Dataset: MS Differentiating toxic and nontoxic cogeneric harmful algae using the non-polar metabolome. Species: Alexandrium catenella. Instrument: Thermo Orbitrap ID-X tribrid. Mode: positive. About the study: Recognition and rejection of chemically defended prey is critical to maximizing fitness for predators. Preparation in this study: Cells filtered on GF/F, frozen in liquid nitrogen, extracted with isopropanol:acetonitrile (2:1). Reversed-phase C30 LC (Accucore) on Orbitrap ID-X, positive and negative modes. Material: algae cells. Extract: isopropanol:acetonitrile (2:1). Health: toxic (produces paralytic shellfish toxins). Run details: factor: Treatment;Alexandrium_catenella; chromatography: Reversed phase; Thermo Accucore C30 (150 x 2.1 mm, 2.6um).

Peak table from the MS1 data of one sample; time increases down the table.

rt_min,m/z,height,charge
1.70,660.489,1.3e6,1
1.70,422.303,4.2e5,1
1.70,616.463,2.2e6,1
1.71,572.437,4.6e6,1
1.71,532.384,3.9e6,1
1.71,1123.740,1.7e6,1
1.71,1145.722,1.1e6,1
1.71,568.339,4.4e5,-
1.72,332.331,4.2e6,1
1.72,556.348,4.0e6,1
1.72,488.358,2.3e6,1
1.72,377.269,6.4e5,1
1.72,652.343,5.1e5,1
1.72,489.340,4.4e5,1
1.73,173.448,4.4e5,-
1.73,516.389,4.2e5,1
1.74,444.332,1.2e6,1
1.74,423.331,8.9e5,-
1.74,561.304,8.3e5,-
1.74,800.603,7.0e5,-
1.74,598.395,4.4e5,1
1.74,472.363,4.1e5,-
1.75,379.305,4.3e6,1
1.75,468.389,3.3e6,1
1.75,401.287,1.6e6,1
1.75,466.410,8.4e5,1
1.75,445.314,6.8e5,1
1.75,495.333,4.5e5,1
1.76,325.358,4.2e6,1
1.76,422.384,1.5e6,1
1.76,357.261,1.4e6,1
1.76,512.416,8.0e5,-
1.76,752.473,3.9e5,1
1.77,291.253,4.4e6,1
1.77,308.280,1.8e6,1
1.77,313.235,7.2e5,1
1.77,378.358,4.0e5,1
1.78,418.353,4.4e5,-
1.80,692.416,2.1e6,1
1.80,664.384,8.8e5,1
1.80,476.358,4.6e5,1
1.81,708.411,7.0e5,-
1.82,612.411,1.9e6,1
1.82,544.363,1.3e6,1
1.82,746.526,4.4e5,1
1.84,326.378,4.2e6,1
1.84,702.500,7.5e5,1
1.84,564.390,6.1e5,1
1.84,942.636,5.6e5,1
1.85,658.474,1.3e6,1
1.85,679.276,1.2e6,1
1.85,520.384,1.0e6,1
1.85,284.331,8.5e5,1
1.85,898.610,7.0e5,1
1.86,614.447,2.3e6,1
1.86,854.584,1.1e6,1
1.87,570.421,3.4e6,1
1.87,810.558,1.3e6,1
1.87,554.426,4.5e5,1
1.88,526.395,3.0e6,1
1.88,766.531,1.8e6,1
1.89,510.400,5.0e5,1
1.89,674.505,4.5e5,1
1.90,482.369,1.7e6,1
1.90,722.505,1.6e6,1
1.90,712.442,9.8e5,1
1.90,512.356,7.2e5,1
1.90,466.374,6.9e5,1
1.90,630.479,6.4e5,1
1.90,701.246,5.6e5,1
1.90,395.277,5.0e5,1
1.90,508.447,4.0e5,1
1.91,641.188,2.6e6,1
1.91,678.479,1.9e6,1
1.91,634.452,1.9e6,1
1.91,418.353,7.2e5,1
1.91,586.453,6.6e5,1
1.91,422.348,6.0e5,1
1.91,626.426,5.2e5,1
1.92,542.426,7.3e5,1
1.93,590.426,1.6e6,1
1.93,438.343,9.4e5,1
1.94,546.400,1.5e6,1
1.94,647.175,9.8e5,1
1.94,581.399,9.1e5,1
1.94,498.400,8.7e5,1
1.94,642.220,5.5e5,1
1.94,607.183,3.4e6,1
1.94,391.263,1.7e6,1
1.94,685.251,1.6e6,1
1.94,502.374,1.4e6,1
1.94,625.193,1.0e6,1
1.94,454.374,8.2e5,1
1.94,402.358,7.8e5,1
1.94,360.362,5.8e5,1
1.94,1249.379,5.5e5,1
1.94,666.220,4.4e5,1
1.94,492.353,3.9e5,1
1.95,760.542,9.0e5,1
1.95,410.348,6.7e5,1
1.95,556.384,6.5e5,1
1.95,486.379,4.0e5,1
1.96,716.516,2.0e6,1
1.96,394.316,8.3e5,1
1.96,458.348,8.1e5,1
1.96,595.374,5.3e5,1
1.97,672.489,3.4e6,1
1.97,414.321,2.2e6,1
1.97,456.368,1.0e6,1
1.97,470.384,6.6e5,1
1.97,442.353,5.0e5,1
1.98,325.358,1.1e6,1
2.00,590.390,5.9e5,-
2.00,952.678,5.0e5,1
2.00,840.477,4.7e5,1
2.01,864.626,1.6e6,1
2.01,1001.722,1.3e6,1
2.01,908.652,9.4e5,1
2.01,463.343,4.0e5,-
2.01,580.343,3.9e5,1
2.02,979.740,2.2e6,1
2.03,1278.745,3.9e6,1
2.03,820.600,2.5e6,1
2.03,652.442,8.6e5,1
2.03,1279.247,6.8e5,1
2.03,173.448,5.4e5,-
2.03,595.342,4.6e5,1
2.03,571.342,4.6e5,1
2.04,963.567,4.0e6,2
2.04,463.131,3.5e6,1
2.04,776.573,3.5e6,1
2.04,574.395,2.0e6,1
2.04,535.321,1.9e6,1
2.04,630.379,1.4e6,1
2.04,480.157,1.2e6,1
2.04,570.358,1.1e6,1
2.04,604.406,7.9e5,-
2.04,445.120,7.6e5,1
2.04,297.082,5.8e5,-
2.04,966.045,5.7e5,2
2.04,223.064,5.5e5,-
2.04,977.583,5.3e5,2
2.04,517.310,5.0e5,1
2.04,662.448,4.1e5,-
2.05,732.547,4.2e6,1
2.05,1306.776,9.5e5,1
2.05,371.101,8.5e5,1
2.05,464.130,7.1e5,-
2.05,501.340,5.5e5,-
2.05,656.437,5.4e5,1
2.05,662.405,4.9e5,2
2.05,752.473,4.8e5,1
2.05,360.362,4.4e6,1
2.05,508.188,1.0e6,1
2.05,524.416,4.8e5,-
2.06,353.389,1.5e6,1
2.06,319.334,4.8e5,2
2.07,480.390,1.7e6,1
2.07,615.404,1.4e6,1
2.07,522.436,5.0e5,-
2.07,530.348,4.5e5,1
2.08,391.263,1.3e6,1
2.08,588.411,8.3e5,1
2.08,385.342,5.2e5,-
2.08,457.314,4.4e5,-
2.09,472.363,1.6e6,1
2.09,520.355,7.9e5,1
2.09,562.402,6.4e5,1
2.10,408.332,4.2e6,1
2.10,285.290,2.6e6,1
2.10,436.363,1.3e6,1
2.10,746.520,7.7e5,1
2.10,413.287,7.0e5,-
2.10,540.447,6.9e5,1
2.10,478.410,6.2e5,1
2.10,671.272,5.9e5,1
2.11,701.246,2.0e6,1
2.11,641.188,2.0e6,1
2.11,496.421,1.4e6,1
2.11,626.426,6.2e5,1
2.11,663.170,5.8e5,1
2.11,517.371,4.9e5,1
2.11,640.180,4.2e5,-
2.12,473.345,9.8e5,1
2.12,1063.633,4.4e5,1
2.12,635.466,4.0e5,-
2.13,452.395,2.3e6,1
2.13,429.319,1.4e6,1
2.13,407.337,1.2e6,1
2.13,514.377,4.4e5,2
2.13,494.442,4.1e5,1
2.14,408.368,3.3e6,1
2.14,618.380,1.7e6,1
2.14,385.292,1.2e6,1
2.14,548.301,9.6e5,1
2.14,364.306,8.8e5,1
2.14,632.395,7.7e5,1
2.14,966.694,6.3e5,1
2.14,470.350,6.1e5,2
2.14,492.364,3.9e5,2
2.15,363.311,4.1e6,1
2.15,878.641,1.7e6,1
2.15,576.332,1.4e6,1
2.15,856.557,1.1e6,1
2.15,922.668,1.0e6,1
2.15,450.415,1.0e6,1
2.15,531.274,9.6e5,1
2.15,596.416,8.0e5,1
2.15,474.778,5.3e5,2
2.15,917.575,4.8e5,-
2.15,660.429,4.4e5,1
2.15,473.779,4.4e5,2
2.15,392.337,3.9e5,-
2.16,319.284,4.6e6,1
2.16,364.342,3.4e6,1
2.16,336.311,2.7e6,1
2.16,654.458,1.3e6,1
2.16,341.266,8.1e5,1
2.16,590.351,6.3e5,-
2.16,406.389,6.2e5,-
2.16,690.437,4.3e5,1
2.17,732.484,3.9e6,1
2.17,790.589,3.1e6,1
2.17,834.615,2.5e6,1
2.17,1278.745,2.1e6,1
2.17,1283.700,1.6e6,1
2.17,630.379,1.2e6,1
2.17,481.786,1.1e6,2
2.17,675.401,1.1e6,-
2.17,312.363,8.1e5,1
2.17,488.794,8.0e5,2
2.17,535.321,7.8e5,-
2.17,480.787,7.2e5,2
2.17,978.542,6.5e5,1
2.17,744.505,6.2e5,1
2.17,836.588,5.3e5,1
2.17,692.473,4.3e5,1
2.17,530.803,4.0e5,-
2.17,746.563,4.2e6,1
2.17,854.493,3.5e6,1
2.17,352.321,7.7e5,1
2.17,704.452,4.6e5,1
2.17,598.453,4.5e5,1
2.17,1312.719,4.2e5,1
2.17,968.555,4.1e5,-
2.17,642.479,3.8e5,-
2.18,738.426,4.6e6,1
2.18,637.305,2.1e6,1
2.18,487.795,7.2e5,2
2.18,285.290,6.4e5,-
2.18,659.287,4.0e5,1
2.19,656.452,2.0e6,1
2.19,353.389,1.7e6,1
2.20,609.198,2.0e6,1
2.20,669.256,1.5e6,1
2.20,962.547,9.1e5,1
2.20,818.541,8.9e5,1
2.20,674.463,6.7e5,1
2.20,868.524,5.1e5,-
2.20,369.348,5.1e5,-
2.20,554.426,5.0e5,1
2.20,663.465,4.6e5,-
2.20,510.400,4.5e5,-
2.20,1217.389,4.5e5,1
2.20,619.439,4.4e5,-
2.20,631.180,3.9e5,1
2.21,640.204,1.9e6,1
2.21,623.178,1.1e6,1
2.21,584.416,9.5e5,1
2.21,980.558,9.2e5,1
2.21,523.374,7.7e5,-
2.21,538.371,6.1e5,-
2.21,918.574,4.7e5,1
2.22,804.562,4.4e6,1
2.22,369.384,1.7e6,1
2.22,904.593,8.1e5,-
2.22,964.563,6.6e5,1
2.22,575.413,4.4e5,-
2.23,521.385,4.9e5,2
2.23,543.398,4.0e5,-
2.24,430.389,1.2e6,1
2.24,794.503,1.2e6,1
2.24,788.567,5.9e5,1
2.24,554.463,5.5e5,-
2.24,531.387,5.0e5,1
2.24,499.372,4.2e5,2
2.24,344.316,4.2e5,-
2.24,703.298,4.2e5,-
2.25,774.552,2.8e6,1
2.25,772.521,2.1e6,1
2.25,1357.800,1.7e6,1
2.25,510.436,1.1e6,1
2.25,882.609,9.9e5,1
2.25,1352.845,9.4e5,1
2.25,980.709,5.8e5,1
2.25,607.183,5.6e5,1
2.25,1380.877,5.3e5,1
2.25,477.358,4.2e5,2
2.26,582.207,4.4e6,1
2.26,371.101,2.7e6,1
2.26,466.410,2.0e6,1
2.26,443.334,1.7e6,1
2.26,816.490,1.6e6,1
2.26,892.657,1.6e6,1
2.26,898.604,1.1e6,1
2.26,936.683,9.3e5,1
2.26,487.361,9.0e5,1
2.26,537.149,8.9e5,1
2.26,615.404,7.3e5,-
2.26,821.445,6.8e5,1
2.26,372.101,6.6e5,-
2.26,684.267,4.5e5,-
2.26,455.345,4.2e5,-
2.26,694.489,4.1e5,1
2.26,868.557,3.9e5,1
2.26,508.457,3.9e5,-
2.27,848.631,2.4e6,1
2.27,680.473,1.3e6,1
2.27,803.434,1.3e6,1
2.27,421.352,1.1e6,1
2.27,798.481,1.1e6,1
2.27,802.547,8.1e5,-
2.27,676.500,5.9e5,1
2.27,612.468,4.7e5,-
2.27,641.144,4.5e5,1
2.28,422.384,2.2e6,1
2.28,381.420,7.9e5,1
2.28,666.458,7.2e5,1
2.28,647.441,6.5e5,2
2.28,599.410,5.6e5,-
2.28,669.454,5.6e5,2
2.28,625.930,5.1e5,-
2.28,896.589,4.2e5,1
2.28,765.457,4.1e5,1
2.28,723.542,4.0e5,2
2.29,377.326,3.5e6,1
2.29,804.605,3.1e6,1
2.29,854.555,1.9e6,1
2.29,399.308,1.1e6,1
2.29,464.431,8.9e5,1
2.29,786.537,6.9e5,1
2.29,636.447,4.6e5,-
2.29,786.552,4.4e5,-
2.29,333.300,3.9e6,1
2.29,532.421,3.3e6,1
2.29,378.358,2.2e6,1
2.29,1001.596,7.0e5,1
2.29,289.216,5.2e5,-
2.29,420.405,4.9e5,1
2.29,568.442,4.5e5,1
2.29,783.552,4.2e5,-
2.29,782.482,3.9e5,1
2.30,350.326,3.3e6,1
2.30,355.282,1.4e6,1
2.30,1008.589,1.2e6,1
2.30,603.415,1.0e6,2
2.30,800.495,9.3e5,1
2.30,581.401,8.8e5,2
2.30,805.450,8.7e5,1
2.30,625.428,6.1e5,-
2.30,862.604,6.0e5,1
2.30,487.795,5.7e5,2
2.30,848.588,4.5e5,-
2.31,772.536,2.7e6,1
2.31,818.578,1.6e6,-
2.31,784.468,1.2e6,1
2.31,559.388,9.8e5,2
2.31,992.594,7.8e5,1
2.31,714.390,7.6e5,-
2.31,990.578,7.6e5,1
2.31,289.274,7.4e5,-
2.31,502.810,6.1e5,2
2.31,494.803,5.6e5,2
2.31,496.304,5.0e5,-
2.31,495.802,4.8e5,-
2.31,528.862,4.5e5,2
2.31,311.256,4.5e5,-
2.31,524.416,3.9e5,-
2.32,1473.963,1.9e6,1
2.32,427.303,1.9e6,1
2.32,804.562,1.8e6,1
2.32,840.539,1.2e6,1
2.32,742.421,6.7e5,1
2.32,537.375,6.5e5,2
2.32,387.311,6.3e5,-
2.32,501.811,5.9e5,2
2.32,422.348,5.3e5,-
2.32,820.557,5.2e5,1
2.32,1439.909,5.1e5,1
2.32,506.849,4.3e5,2
2.32,540.387,4.0e5,-
2.33,1456.936,2.5e6,1
2.33,864.620,1.1e6,1
2.33,354.337,5.7e5,1
2.33,838.547,5.7e5,1
2.33,450.379,5.5e5,-
2.33,736.500,5.4e5,1
2.33,803.550,5.1e5,-
2.33,836.552,4.8e5,1
2.33,908.625,4.0e5,-
